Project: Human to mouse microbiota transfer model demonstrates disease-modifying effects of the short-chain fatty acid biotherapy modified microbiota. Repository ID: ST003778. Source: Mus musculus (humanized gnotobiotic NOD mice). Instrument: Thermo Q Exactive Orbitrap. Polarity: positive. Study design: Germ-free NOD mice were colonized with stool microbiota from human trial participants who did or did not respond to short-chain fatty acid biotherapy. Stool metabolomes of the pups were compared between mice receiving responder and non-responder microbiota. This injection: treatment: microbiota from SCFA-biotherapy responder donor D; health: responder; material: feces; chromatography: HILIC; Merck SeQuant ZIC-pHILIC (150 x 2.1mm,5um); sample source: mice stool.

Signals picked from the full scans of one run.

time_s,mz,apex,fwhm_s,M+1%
827,341.184,2.6e6,25,-
827,168.054,2.3e6,8,-
827,168.105,1.9e6,5,-
827,218.114,1.7e6,21,-
827,170.082,1.7e6,30,-
827,433.205,1.5e6,14,-
827,210.040,1.4e6,16,-
827,376.172,1.2e6,21,-
827,375.177,1.1e6,38,-
828,286.054,3.3e6,20,-
828,383.120,1.4e6,24,-
829,314.109,2.7e6,20,-
830,424.183,1.4e6,6,-
830,300.167,1.2e6,16,-
830,252.097,1.1e6,26,-
831,187.108,3.6e6,17,-
831,121.069,1.2e6,18,-
832,173.093,2.3e6,15,-
832,362.139,1.2e6,18,-
833,316.151,5.0e6,18,-
833,227.140,3.0e6,17,15
834,148.097,4.3e6,18,-
834,178.108,2.3e6,16,-
834,403.195,2.0e6,16,-
834,329.131,1.5e6,16,-
834,260.088,1.1e6,20,-
835,132.102,5.2e6,15,9
835,230.113,4.5e6,17,-
835,288.107,3.8e6,43,-
835,192.087,3.5e6,16,-
835,277.104,1.9e6,61,-
835,294.106,1.5e6,15,-
836,257.125,2.0e6,17,-
836,352.173,1.5e6,15,-
836,191.103,1.3e6,16,-
837,274.188,2.7e6,17,-
837,322.177,4.6e6,16,-
837,373.173,3.8e6,33,-
837,226.083,2.4e6,16,-
837,205.069,2.2e6,19,-
837,229.082,2.2e6,14,-
837,283.164,2.0e6,31,-
837,308.154,1.7e6,15,-
837,307.122,1.2e6,26,-
838,258.134,2.6e6,29,-
839,250.129,3.4e6,30,-
839,313.176,3.0e6,16,-
839,162.113,2.1e6,15,-
839,387.189,1.4e6,38,-
839,312.156,1.2e6,20,-
840,218.103,1.9e6,17,-
840,300.192,1.2e6,19,-
841,86.060,1.6e6,16,-
841,250.093,1.5e6,67,-
842,368.155,1.5e6,22,-
842,314.124,1.1e6,16,-
843,178.072,2.4e6,25,-
843,369.188,2.3e6,30,-
844,246.182,1.9e6,17,-
845,258.110,4.9e6,17,10
845,293.135,1.5e6,18,-
846,192.066,5.9e6,26,14
846,238.072,5.2e6,26,12
846,416.214,3.0e6,18,-
846,246.109,2.4e6,24,-
846,208.611,1.8e6,18,-
846,233.064,1.7e6,23,-
846,361.183,1.4e6,15,-
846,347.181,1.4e6,11,-
846,223.093,1.2e6,17,-
847,236.113,5.5e6,22,13
847,209.093,5.0e6,15,-
847,278.064,2.8e6,25,-
847,261.145,2.3e6,20,-
847,381.187,1.1e6,29,-
848,474.174,2.6e6,16,-
848,245.076,1.3e6,21,-
848,296.197,1.2e6,27,-
848,188.104,1.2e6,39,-
849,130.098,2.6e6,79,-
849,343.150,1.3e6,24,-
849,341.102,1.2e6,24,-
850,276.193,3.3e6,16,14
850,210.098,1.6e6,22,-
850,319.163,1.3e6,23,-
850,401.168,1.2e6,19,-
850,177.096,1.1e6,32,-
851,241.118,1.7e6,21,-
851,228.108,1.1e6,21,-
851,291.096,1.1e6,10,-
853,232.082,2.9e6,62,-
853,294.167,1.3e6,17,-
854,254.150,1.2e6,21,-
855,233.114,2.7e6,25,-
855,394.210,2.0e6,15,-
855,189.088,1.2e6,26,-
856,263.124,2.6e6,25,-
856,154.098,1.7e6,19,-
856,316.115,1.2e6,14,-
857,271.129,3.8e6,23,-
857,174.088,2.8e6,20,-
857,430.185,1.1e6,49,-
859,379.183,3.4e6,16,-
859,311.160,3.2e6,19,-
859,492.184,2.6e6,16,-
859,426.199,1.5e6,22,-
860,264.072,4.1e6,18,-
860,384.213,3.2e6,25,-
860,321.130,2.7e6,23,18
860,273.109,2.6e6,31,-
860,403.135,1.6e6,19,-
860,386.193,1.3e6,16,-
860,370.172,1.1e6,26,-
860,255.098,1.1e6,30,-
860,259.081,1.1e6,25,-
861,198.044,1.9e6,24,-
861,88.039,1.7e6,16,-
862,228.051,3.6e6,25,-
862,348.145,3.0e6,24,-
862,278.150,2.5e6,19,-
862,302.171,2.1e6,26,-
862,302.154,1.5e6,12,-
863,466.231,1.4e6,15,-
863,415.172,1.4e6,16,-
863,333.165,1.2e6,24,-
863,148.041,1.2e6,11,-
864,203.140,5.4e6,20,15
864,332.161,2.8e6,16,-
864,277.149,2.6e6,7,-
864,352.187,2.2e6,16,-
864,285.157,2.0e6,20,-
864,472.159,1.7e6,14,-
864,416.177,1.3e6,36,-
865,329.171,2.8e6,21,-
865,330.104,2.1e6,19,-
865,218.066,1.4e6,23,-
865,277.090,1.1e6,17,-
866,365.183,1.9e6,16,-
866,309.130,1.2e6,13,-
867,330.176,1.2e6,20,-
868,313.115,1.6e6,13,-
868,324.192,1.2e6,25,-
868,323.145,1.1e6,22,-
869,249.145,3.4e6,19,-
869,279.156,2.6e6,19,-
869,236.186,2.7e6,25,-
869,325.176,1.3e6,23,-
870,125.076,3.7e6,17,-
870,144.066,2.1e6,21,-
871,164.092,3.5e6,25,-
871,161.092,3.2e6,14,-
871,300.131,1.9e6,21,-
872,165.088,2.6e6,14,-
872,266.096,2.2e6,18,-
872,427.182,2.0e6,21,-
872,178.059,1.4e6,18,-
872,341.170,1.3e6,26,-
873,110.071,5.9e6,16,-
873,359.157,1.7e6,32,-
873,234.109,1.2e6,8,-
874,90.055,4.2e6,5,-
874,208.072,3.4e6,32,-
874,228.098,2.4e6,16,-
874,238.129,1.2e6,32,-
875,355.186,1.8e6,14,-
875,421.145,1.8e6,20,-
875,333.179,1.4e6,16,-
875,311.065,1.3e6,13,-
875,133.080,1.2e6,11,-
876,253.119,3.9e6,13,-
876,303.119,2.3e6,16,-
876,244.093,2.0e6,17,-
876,157.074,1.4e6,16,-
876,448.195,1.3e6,26,-
876,166.087,1.1e6,13,-
876,312.156,1.1e6,18,-
877,343.199,3.2e6,12,33
877,431.166,1.8e6,17,-
877,272.112,1.5e6,23,-
877,364.188,1.4e6,10,-
878,203.103,5.2e6,17,12
878,220.118,4.1e6,23,12
878,178.108,2.8e6,14,-
878,218.114,1.6e6,34,-
878,275.172,1.3e6,15,-
878,272.076,1.1e6,39,-
879,292.139,2.2e6,15,-
879,359.193,1.9e6,17,-
879,317.150,1.9e6,36,-
879,385.124,1.2e6,22,-
879,202.072,2.4e6,46,-
879,211.108,2.1e6,16,-
879,361.173,1.6e6,20,-
879,389.167,1.3e6,44,-
879,398.193,1.2e6,17,-
879,373.160,1.1e6,7,-
879,385.173,1.1e6,15,-
880,148.080,2.7e6,8,-
880,241.130,2.5e6,16,-
880,453.208,1.6e6,13,-
